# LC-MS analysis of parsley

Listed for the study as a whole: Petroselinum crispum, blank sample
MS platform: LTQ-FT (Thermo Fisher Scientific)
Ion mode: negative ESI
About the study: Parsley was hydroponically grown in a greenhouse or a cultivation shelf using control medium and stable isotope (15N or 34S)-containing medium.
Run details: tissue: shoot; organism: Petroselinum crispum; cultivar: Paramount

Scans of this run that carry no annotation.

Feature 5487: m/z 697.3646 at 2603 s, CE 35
- Minor (0-5%): 255.112, 271.218, 273.064, 337.169, 435.320, 509.929, 535.260, 561.380, 567.323, 579.286, 591.293, 635.356, 636.967, 665.159
- Moderate (5-25%): 341.368, 359.435, 503.378, 617.369, 637.573, 653.155, 661.427, 678.343
- Major (25-100%): 521.365, 679.313

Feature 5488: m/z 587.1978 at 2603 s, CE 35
- Minor (0-5%): 293.217, 305.208, 347.120, 417.257, 465.222, 539.270, 543.227, 569.329
- Moderate (5-25%): 173.113, 449.209
- Major (25-100%): 413.187, 431.176

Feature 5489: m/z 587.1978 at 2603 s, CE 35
- Minor (0-5%): 175.011, 193.021, 198.222, 294.309, 347.152, 373.450, 403.305, 418.214, 427.201, 447.083, 466.436, 501.346, 515.248, 527.184, 529.214, 531.328, 541.337, 543.289, 547.495, 553.602, 559.179, 570.290
- Moderate (5-25%): 173.138, 174.055, 415.090, 417.174, 449.231, 451.300, 545.263, 571.371
- Major (25-100%): 413.143, 414.158, 431.182, 432.174, 433.204, 450.196

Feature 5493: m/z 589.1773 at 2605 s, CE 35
- Minor (0-5%): 293.244, 398.885, 403.194, 411.045, 417.150, 422.126, 449.172, 456.360, 457.376, 466.453, 501.152, 513.228, 515.332, 527.169, 529.316, 531.379, 540.355, 541.170, 542.799, 543.440, 553.284, 559.252, 570.329
- Moderate (5-25%): 173.140, 174.110, 413.127, 415.186, 447.243, 450.272, 451.148, 545.333, 571.255
- Major (25-100%): 414.174, 431.099, 432.203, 433.151

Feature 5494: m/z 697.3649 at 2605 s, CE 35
- Minor (0-5%): 255.049, 336.999, 405.238, 435.233, 495.061, 499.271, 510.350, 516.542, 517.459, 534.277, 535.334, 546.313, 561.521, 577.333, 579.475, 591.376, 635.142, 636.878, 642.203, 661.481, 666.289, 675.454
- Moderate (5-25%): 341.348, 359.378, 503.384, 567.251, 617.432, 637.529, 653.259
- Major (25-100%): 521.351, 678.514, 679.402

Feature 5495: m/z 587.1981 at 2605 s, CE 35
- Minor (0-5%): 293.242, 299.171, 305.137, 347.295, 377.131, 417.162, 454.988, 539.247, 541.185, 543.159, 569.231
- Moderate (5-25%): 173.122, 449.213
- Major (25-100%): 413.177, 431.103

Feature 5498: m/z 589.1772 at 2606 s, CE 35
- Minor (0-5%): 197.116, 251.234, 293.076, 305.337, 337.410, 387.306, 399.315, 418.198, 427.092, 449.231, 457.109, 483.226, 513.170, 515.114, 529.086, 531.335, 540.315, 541.314, 543.216, 544.405, 559.324, 569.625
- Moderate (5-25%): 173.031, 174.047, 413.093, 417.140, 447.186, 450.235, 451.037, 545.351, 571.229
- Major (25-100%): 414.198, 415.259, 431.125, 432.197, 433.197

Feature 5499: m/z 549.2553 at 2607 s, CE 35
- Minor (0-5%): 293.000, 311.019, 387.167, 487.299, 488.305, 505.270, 507.296, 530.259, 531.204
- Major (25-100%): 503.138

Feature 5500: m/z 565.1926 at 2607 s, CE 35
- Minor (0-5%): 206.887, 233.214, 269.181, 324.273, 330.169, 384.253, 431.381, 434.356, 448.172, 530.437, 536.478
- Moderate (5-25%): 174.981, 228.066, 312.199, 356.742, 358.018, 375.125, 385.339, 387.250, 389.455, 433.422, 472.255, 487.360, 505.307, 506.151, 519.711, 522.083, 524.347, 529.314, 535.622
- Major (25-100%): 327.274, 328.244, 339.240, 340.276, 547.379, 548.197

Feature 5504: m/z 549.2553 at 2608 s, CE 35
- Minor (0-5%): 311.036, 488.235, 489.269, 507.300, 530.281, 531.330
- Major (25-100%): 503.218

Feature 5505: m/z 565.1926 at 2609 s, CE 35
- Minor (0-5%): 397.460, 404.494, 434.365, 463.072, 487.190, 503.201, 506.492, 508.508, 530.433, 548.111
- Moderate (5-25%): 228.040, 356.822, 357.898, 505.366, 519.413, 547.273
- Major (25-100%): 327.226, 328.210, 339.258, 340.155

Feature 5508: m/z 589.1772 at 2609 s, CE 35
- Minor (0-5%): 175.023, 242.868, 267.214, 269.092, 334.936, 337.318, 353.222, 373.074, 390.922, 424.957, 435.130, 440.970, 447.055, 453.144, 454.878, 473.351, 475.248, 529.159, 530.206, 560.661, 572.350
- Moderate (5-25%): 190.992, 235.018, 254.812, 333.189, 382.958, 397.127, 418.283, 459.407, 511.175, 515.178, 547.286, 555.334
- Major (25-100%): 415.282, 531.279, 573.312

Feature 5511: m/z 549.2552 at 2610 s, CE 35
- Minor (0-5%): 220.744, 310.981, 487.262, 489.231, 505.105, 530.312, 531.332
- Major (25-100%): 503.177

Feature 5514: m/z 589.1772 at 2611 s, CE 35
- Minor (0-5%): 191.133, 236.251, 247.103, 257.100, 267.253, 285.232, 319.684, 329.095, 337.347, 399.198, 402.018, 436.937, 476.426, 479.529, 489.326, 507.360, 532.231, 544.696, 548.447, 552.522, 555.454, 561.611
- Moderate (5-25%): 175.097, 295.306, 397.300, 409.397, 419.083, 460.200, 471.266, 485.137, 547.305, 557.532, 563.335
- Major (25-100%): 415.276, 531.228, 573.209

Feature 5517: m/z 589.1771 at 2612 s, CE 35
- Minor (0-5%): 253.298, 275.086, 335.027, 337.183, 375.217, 391.077, 414.885, 421.422, 433.237, 435.279, 461.337, 477.181, 487.808, 499.276, 530.600
- Moderate (5-25%): 216.913, 235.019, 315.049, 397.318, 447.218, 473.521, 488.497, 531.366, 549.334, 555.228, 562.549
- Major (25-100%): 547.217, 573.325

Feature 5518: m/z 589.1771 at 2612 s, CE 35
- Moderate (5-25%): 301.169, 302.189, 336.910, 399.044, 400.347, 415.380, 416.013, 417.171, 424.059, 432.151, 450.244, 467.400, 471.288, 514.296, 516.314, 524.455, 527.473, 530.361, 545.211, 551.821, 555.911, 559.035, 560.458, 563.517, 571.324, 573.026, 580.959
- Major (25-100%): 418.074, 433.199, 434.104, 447.152, 448.250, 460.273, 544.199, 546.350, 572.264

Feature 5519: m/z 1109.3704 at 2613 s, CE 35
- Minor (0-5%): 533.198, 587.423, 741.525, 807.646, 919.393, 943.469, 947.877
- Moderate (5-25%): 697.747, 795.995, 859.515, 993.016, 1029.818, 1030.895, 1073.243, 1091.363
- Major (25-100%): 933.494

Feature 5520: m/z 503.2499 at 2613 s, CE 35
- Minor (0-5%): 149.053, 178.988, 191.048, 251.063, 293.040, 299.085, 310.921, 323.106, 341.112, 383.344, 423.320, 443.108, 455.170, 459.402, 461.106, 468.214, 469.363, 487.373
- Major (25-100%): 484.146, 485.305

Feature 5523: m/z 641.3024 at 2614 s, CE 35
- Minor (0-5%): 405.326, 447.364, 561.429, 580.853, 597.317, 622.509
- Moderate (5-25%): 579.283, 581.476, 623.338
- Major (25-100%): 465.317

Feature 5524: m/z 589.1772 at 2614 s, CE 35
- Moderate (5-25%): 193.157, 281.102, 323.135, 389.242, 399.264, 402.105, 413.087, 415.256, 429.250, 432.259, 439.289, 455.279, 468.350, 490.109, 494.216, 500.045, 502.135, 504.116, 532.357, 542.265, 545.452, 581.023
- Major (25-100%): 301.182, 414.282, 417.238, 418.143, 433.108, 448.274, 471.313, 528.208, 543.312, 544.322, 546.346, 547.353, 571.049, 572.226

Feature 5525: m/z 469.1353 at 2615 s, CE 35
- Minor (0-5%): 142.986, 163.095, 203.147, 305.142, 407.109, 425.356
- Moderate (5-25%): 160.937, 367.073
- Major (25-100%): 325.168

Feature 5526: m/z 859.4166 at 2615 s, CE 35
- Minor (0-5%): 359.431, 502.527, 503.358, 519.449, 520.472, 599.264, 665.492, 679.387, 681.385, 684.422, 697.450, 753.407, 797.299, 798.551, 822.599, 828.536, 829.373, 842.464
- Moderate (5-25%): 521.390, 682.614, 779.448, 799.256, 823.469
- Major (25-100%): 683.377, 840.476, 841.410

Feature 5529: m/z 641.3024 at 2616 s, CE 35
- Minor (0-5%): 405.359, 605.129, 609.049, 622.535
- Moderate (5-25%): 447.330, 579.297, 581.270, 623.384
- Major (25-100%): 465.313

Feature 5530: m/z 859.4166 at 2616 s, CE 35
- Minor (0-5%): 337.122, 397.468, 502.761, 503.408, 519.198, 664.298, 665.437, 679.402, 680.688, 681.607, 697.385, 723.492, 741.401, 797.364, 798.750, 829.498, 842.253
- Moderate (5-25%): 359.278, 521.366, 779.311, 799.479, 823.508, 840.421
- Major (25-100%): 683.334, 841.321

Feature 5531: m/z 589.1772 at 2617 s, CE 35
- Moderate (5-25%): 239.243, 283.321, 390.273, 395.194, 400.169, 402.202, 411.177, 434.268, 448.213, 450.365, 452.820, 468.851, 503.297, 509.375, 519.183, 541.558, 543.187, 544.234
- Major (25-100%): 300.990, 302.057, 399.310, 413.324, 417.297, 418.221, 428.439, 433.237, 445.173, 447.266, 459.308, 529.720, 545.284, 546.333, 560.230, 567.917, 571.143, 572.201

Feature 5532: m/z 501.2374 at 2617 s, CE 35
- Minor (0-5%): 381.285, 467.341, 485.167
- Major (25-100%): 483.256

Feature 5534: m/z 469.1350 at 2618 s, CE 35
- Minor (0-5%): 159.034, 163.110, 202.886, 305.210, 407.197, 425.135
- Moderate (5-25%): 160.967, 367.138
- Major (25-100%): 325.170

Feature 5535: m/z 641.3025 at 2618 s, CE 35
- Minor (0-5%): 405.387, 605.403, 622.393
- Moderate (5-25%): 447.283, 579.394, 581.325, 623.388
- Major (25-100%): 465.319

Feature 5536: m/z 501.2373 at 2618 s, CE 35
- Minor (0-5%): 381.315, 467.247, 485.308
- Major (25-100%): 483.225

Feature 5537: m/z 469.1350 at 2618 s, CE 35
- Minor (0-5%): 143.128, 161.090, 161.968, 163.106, 202.998, 280.736, 305.197, 306.171, 367.168, 381.782, 408.173, 426.119
- Moderate (5-25%): 368.193
- Major (25-100%): 325.059, 326.057

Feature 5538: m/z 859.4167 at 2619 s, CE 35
- Minor (0-5%): 397.315, 503.314, 519.590, 520.401, 527.415, 665.206, 681.265, 684.537, 697.288, 701.245, 723.255, 737.238, 741.456, 765.553, 779.507, 796.880, 797.563, 805.534, 815.104, 822.754, 823.529, 827.201, 829.551, 842.385
- Moderate (5-25%): 359.430, 521.422, 679.270, 682.383, 799.344, 840.469
- Major (25-100%): 683.491, 841.357

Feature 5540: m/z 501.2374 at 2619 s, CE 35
- Minor (0-5%): 381.306, 467.267, 485.309
- Major (25-100%): 483.227

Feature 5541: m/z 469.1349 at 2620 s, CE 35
- Minor (0-5%): 142.984, 162.010, 162.945, 163.920, 203.114, 305.289, 306.173, 407.121, 408.166, 425.101, 426.128
- Moderate (5-25%): 161.021, 367.032, 368.084
- Major (25-100%): 325.152, 326.122

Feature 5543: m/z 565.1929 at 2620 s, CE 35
- Moderate (5-25%): 229.135, 319.048, 358.331, 360.781, 363.361, 379.190, 381.180, 386.865, 390.936, 393.746, 399.101, 405.342, 419.323, 432.345, 435.382, 465.219, 477.308, 506.270, 509.316, 518.981, 521.608, 547.194, 548.583
- Major (25-100%): 325.177, 327.099, 328.381, 329.162, 339.213, 340.354, 341.136, 439.251, 479.262, 507.362, 520.878, 523.075, 549.415

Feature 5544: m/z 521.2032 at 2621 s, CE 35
- Minor (0-5%): 299.242, 317.116, 341.191, 363.180, 388.888, 474.924, 503.167
- Moderate (5-25%): 227.123, 358.318
- Major (25-100%): 329.150, 359.081

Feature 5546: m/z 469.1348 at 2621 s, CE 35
- Minor (0-5%): 159.053, 160.961, 162.173, 163.152, 164.071, 305.205, 306.074, 367.054, 408.186, 425.324, 426.239
- Moderate (5-25%): 368.240
- Major (25-100%): 325.089, 326.105

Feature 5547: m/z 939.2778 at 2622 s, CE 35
- Moderate (5-25%): 306.917, 521.138, 600.900, 631.384, 783.137
- Major (25-100%): 599.355, 608.980, 641.212, 691.100, 759.545, 781.353, 806.020, 818.316, 846.106, 850.994, 879.718, 895.295, 909.369, 921.136

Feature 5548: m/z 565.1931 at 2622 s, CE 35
- Moderate (5-25%): 267.262, 299.148, 327.046, 342.827, 387.112, 391.386, 399.114, 404.467, 419.119, 430.822, 451.320, 469.266, 495.177, 519.112, 519.908, 520.641, 521.278, 524.403, 531.356, 546.406
- Major (25-100%): 325.118, 328.157, 329.228, 339.091, 340.187, 341.276, 356.738, 358.933, 361.300, 477.291, 479.080, 506.430, 507.325, 537.296, 548.575, 549.373

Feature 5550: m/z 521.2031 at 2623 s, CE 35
- Minor (0-5%): 317.110, 363.217, 389.063, 461.302, 475.214, 503.216
- Moderate (5-25%): 227.086
- Major (25-100%): 329.141, 358.899

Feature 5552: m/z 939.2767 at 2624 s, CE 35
- Moderate (5-25%): 407.331, 449.129, 467.547, 763.570, 806.051, 841.645, 877.098, 909.178
- Major (25-100%): 337.086, 615.336, 772.982, 777.331, 878.703, 891.115, 917.047, 921.397
